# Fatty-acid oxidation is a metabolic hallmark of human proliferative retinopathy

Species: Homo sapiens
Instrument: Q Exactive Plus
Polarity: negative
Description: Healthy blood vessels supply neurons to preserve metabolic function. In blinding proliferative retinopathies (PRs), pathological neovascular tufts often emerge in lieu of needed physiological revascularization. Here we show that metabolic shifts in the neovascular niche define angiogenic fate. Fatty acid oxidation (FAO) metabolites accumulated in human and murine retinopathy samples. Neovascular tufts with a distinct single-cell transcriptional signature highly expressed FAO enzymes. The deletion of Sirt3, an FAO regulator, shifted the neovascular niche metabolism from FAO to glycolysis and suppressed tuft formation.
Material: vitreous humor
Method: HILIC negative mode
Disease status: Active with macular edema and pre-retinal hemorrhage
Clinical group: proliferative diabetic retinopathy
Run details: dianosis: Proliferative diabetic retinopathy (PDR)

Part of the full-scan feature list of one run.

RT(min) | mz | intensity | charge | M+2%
4.68 | 553.338 | 2.2e5 | - | -
4.68 | 489.323 | 1.8e5 | - | -
4.68 | 643.365 | 1.5e5 | 1 | -
4.68 | 179.038 | 1.2e5 | - | -
4.68 | 334.144 | 2.4e5 | - | -
4.68 | 391.239 | 2.4e5 | - | -
4.68 | 480.286 | 2.2e5 | - | -
4.68 | 306.149 | 2.1e5 | - | -
4.69 | 727.364 | 1.3e5 | - | -
4.69 | 141.001 | 1.3e5 | - | -
4.72 | 141.012 | 1.0e6 | - | -
4.72 | 141.028 | 2.0e5 | - | -
4.72 | 392.234 | 1.6e5 | - | -
4.72 | 178.088 | 1.4e5 | - | -
4.72 | 524.312 | 1.2e5 | - | -
4.72 | 175.035 | 2.9e5 | - | -
4.72 | 265.075 | 1.2e5 | - | -
4.73 | 87.009 | 2.4e5 | - | -
4.73 | 233.046 | 1.6e5 | - | -
4.73 | 203.023 | 1.3e5 | - | -
4.74 | 141.013 | 9.3e5 | - | -
4.74 | 201.989 | 1.3e5 | - | -
4.74 | 178.043 | 1.2e5 | - | -
4.74 | 267.091 | 2.6e5 | - | -
4.74 | 291.102 | 2.4e5 | - | -
4.75 | 145.014 | 8.1e5 | 1 | -
4.75 | 115.004 | 2.9e5 | - | -
4.75 | 119.017 | 1.2e6 | - | -
4.75 | 202.054 | 2.2e5 | - | -
4.75 | 476.291 | 1.5e5 | - | -
4.75 | 309.083 | 1.3e5 | - | -
4.75 | 108.996 | 1.5e6 | - | -
4.75 | 115.040 | 3.8e5 | - | -
4.75 | 211.010 | 2.3e5 | - | -
4.75 | 519.333 | 1.8e5 | - | -
4.75 | 254.020 | 1.3e5 | - | -
4.76 | 137.036 | 1.3e5 | - | -
4.76 | 246.940 | 2.7e5 | - | -
4.76 | 181.037 | 2.5e5 | - | -
4.76 | 171.053 | 1.9e5 | - | -
4.76 | 410.988 | 1.6e5 | - | -
4.76 | 286.046 | 1.2e5 | - | -
4.77 | 193.036 | 6.1e5 | - | -
4.77 | 212.067 | 3.8e5 | - | -
4.77 | 122.022 | 3.3e5 | - | -
4.77 | 175.037 | 2.7e5 | - | -
4.77 | 128.047 | 2.3e5 | - | -
4.77 | 514.303 | 2.2e5 | - | -
4.77 | 98.972 | 1.1e6 | - | -
4.77 | 247.041 | 6.9e5 | - | -
4.77 | 135.030 | 3.9e5 | - | -
4.77 | 191.020 | 2.1e5 | - | -
4.77 | 129.019 | 1.9e5 | - | -
4.77 | 147.030 | 1.7e5 | - | -
4.77 | 112.015 | 1.5e5 | - | -
4.77 | 488.287 | 1.4e5 | - | -
4.77 | 96.020 | 1.4e5 | - | -
4.77 | 274.060 | 1.2e5 | - | -
4.77 | 208.935 | 1.2e5 | - | -
4.78 | 246.981 | 5.9e5 | - | -
4.78 | 101.024 | 3.3e5 | - | -
4.78 | 249.038 | 3.0e5 | - | -
4.78 | 233.924 | 1.6e5 | - | -
4.78 | 215.033 | 2.6e5 | - | -
4.78 | 95.980 | 2.1e5 | - | -
4.79 | 76.970 | 1.0e6 | - | -
4.79 | 232.925 | 7.3e5 | - | -
4.79 | 105.019 | 2.1e5 | - | -
4.79 | 286.974 | 1.6e5 | - | -
4.79 | 176.949 | 1.4e6 | - | -
4.79 | 176.984 | 6.9e5 | - | -
4.79 | 78.966 | 4.5e5 | - | -
4.79 | 204.971 | 2.5e5 | - | -
4.79 | 190.965 | 2.3e5 | - | -
4.79 | 178.946 | 1.9e5 | - | -
4.79 | 99.971 | 1.5e5 | - | -
4.79 | 100.969 | 1.3e5 | - | -
4.79 | 188.970 | 1.7e6 | - | -
4.79 | 156.997 | 9.0e5 | - | -
4.79 | 175.953 | 5.2e5 | 1 | 31
4.79 | 287.043 | 4.8e5 | - | -
4.79 | 110.992 | 4.6e5 | - | -
4.79 | 97.976 | 3.4e5 | - | -
4.79 | 156.944 | 2.8e5 | - | -
4.79 | 174.017 | 2.4e5 | - | -
4.79 | 287.052 | 2.0e5 | - | -
4.79 | 198.990 | 1.8e5 | - | -
4.79 | 189.969 | 1.7e5 | - | -
4.79 | 234.921 | 1.5e5 | - | -
4.80 | 129.056 | 6.5e5 | - | -
4.80 | 255.016 | 5.2e5 | - | -
4.80 | 155.947 | 3.1e5 | 1 | -
4.80 | 111.020 | 1.4e5 | - | -
4.80 | 199.171 | 1.2e5 | - | -
4.80 | 142.999 | 3.4e5 | - | -
4.80 | 328.985 | 2.5e5 | - | -
4.80 | 129.019 | 2.4e5 | - | -
4.80 | 71.014 | 2.3e5 | - | -
4.80 | 141.028 | 1.6e5 | - | -
4.80 | 169.963 | 1.3e5 | - | -
4.80 | 313.042 | 1.3e5 | - | -
4.80 | 330.999 | 1.2e5 | - | -
4.81 | 250.108 | 2.5e5 | - | -
4.81 | 154.999 | 1.5e5 | - | -
4.81 | 227.076 | 1.2e5 | - | -
4.81 | 168.963 | 8.3e5 | - | -
4.81 | 194.979 | 1.5e5 | - | -
4.82 | 151.026 | 3.1e5 | - | -
4.82 | 76.970 | 9.2e5 | - | -
4.82 | 83.036 | 1.6e5 | - | -
4.82 | 188.978 | 1.4e5 | - | -
4.82 | 73.029 | 1.4e5 | - | -
4.82 | 388.030 | 1.5e5 | - | -
4.83 | 334.144 | 2.6e5 | - | -
4.83 | 209.073 | 2.5e5 | - | -
4.84 | 209.004 | 1.8e5 | - | -
4.84 | 138.020 | 1.3e5 | - | -
4.84 | 140.964 | 1.3e5 | - | -
4.84 | 128.005 | 1.3e5 | - | -
4.84 | 509.022 | 1.2e5 | - | -
4.85 | 175.037 | 3.5e5 | - | -
4.85 | 508.317 | 1.6e5 | - | -
4.85 | 438.276 | 1.2e5 | - | -
4.86 | 171.028 | 1.6e5 | - | -
4.86 | 141.011 | 9.9e5 | - | -
4.86 | 207.059 | 1.4e5 | - | -
4.86 | 76.970 | 7.2e5 | - | -
4.86 | 71.014 | 1.7e5 | - | -
4.87 | 212.089 | 1.7e5 | - | -
4.87 | 175.054 | 1.5e5 | - | -
4.87 | 450.323 | 1.4e5 | - | -
4.87 | 499.328 | 1.3e5 | - | -
4.87 | 527.323 | 1.2e5 | - | -
4.87 | 208.069 | 8.6e5 | - | -
4.87 | 494.302 | 8.4e5 | 1 | -
4.87 | 525.344 | 5.8e5 | - | -
4.87 | 463.307 | 4.7e5 | - | -
4.87 | 425.292 | 4.4e5 | - | -
4.87 | 469.030 | 3.3e5 | - | -
4.87 | 414.255 | 2.2e5 | - | -
4.87 | 235.112 | 2.0e5 | - | -
4.87 | 617.350 | 2.0e5 | 1 | -
4.87 | 450.294 | 1.9e5 | - | -
4.87 | 691.388 | 1.8e5 | - | -
4.87 | 289.073 | 1.5e5 | - | -
4.87 | 391.258 | 1.4e5 | - | -
4.87 | 453.287 | 1.3e5 | - | -
4.87 | 509.313 | 1.2e5 | - | -
4.88 | 225.080 | 4.9e5 | - | -
4.88 | 299.117 | 3.6e5 | - | -
4.88 | 497.313 | 2.9e5 | - | -
4.88 | 481.318 | 2.8e5 | - | -
4.88 | 277.028 | 2.1e5 | - | -
4.88 | 448.260 | 1.7e5 | - | -
4.88 | 261.127 | 1.5e5 | - | -
4.88 | 523.328 | 1.4e5 | - | -
4.88 | 434.300 | 5.3e5 | - | -
4.88 | 190.036 | 1.6e5 | - | -
4.88 | 447.276 | 1.4e5 | - | -
4.88 | 85.027 | 1.4e5 | - | -
4.89 | 108.996 | 1.1e6 | - | -
4.89 | 158.912 | 1.1e6 | - | -
4.89 | 257.046 | 5.9e5 | - | -
4.89 | 450.276 | 2.1e5 | - | -
4.89 | 431.281 | 1.6e5 | - | -
4.89 | 195.058 | 1.4e5 | - | -
4.89 | 142.012 | 1.2e5 | - | -
4.89 | 468.287 | 7.0e5 | 1 | -
4.89 | 257.070 | 5.4e5 | - | -
4.89 | 365.223 | 5.3e5 | - | -
4.89 | 408.284 | 4.4e5 | - | -
4.89 | 475.307 | 2.9e5 | - | -
4.89 | 202.054 | 2.3e5 | - | -
4.89 | 391.239 | 2.3e5 | - | -
4.89 | 291.007 | 1.8e5 | - | -
4.89 | 304.170 | 1.4e5 | - | -
4.89 | 553.338 | 1.3e5 | - | -
4.89 | 390.255 | 7.1e5 | - | -
4.89 | 416.270 | 4.8e5 | - | -
4.89 | 117.001 | 3.9e5 | - | -
4.89 | 435.276 | 3.5e5 | - | -
4.89 | 459.313 | 3.3e5 | - | -
4.89 | 446.281 | 1.3e5 | - | -
4.89 | 480.286 | 1.3e5 | - | -
4.90 | 108.996 | 1.3e6 | - | -
4.90 | 160.912 | 1.0e6 | - | -
4.90 | 476.339 | 2.9e5 | 1 | -
4.90 | 494.320 | 2.6e5 | - | -
4.90 | 492.286 | 2.3e5 | - | -
4.90 | 283.264 | 2.3e5 | - | -
4.90 | 486.315 | 1.9e5 | - | -
4.90 | 442.271 | 1.4e5 | - | -
4.90 | 141.028 | 1.2e5 | - | -
4.90 | 449.292 | 7.6e5 | - | -
4.90 | 212.065 | 3.8e5 | - | -
4.90 | 420.265 | 2.2e5 | - | -
4.90 | 432.265 | 1.9e5 | - | -
4.90 | 635.360 | 1.8e5 | 1 | 61
4.90 | 515.300 | 1.2e5 | - | -
4.91 | 100.497 | 2.2e5 | - | -
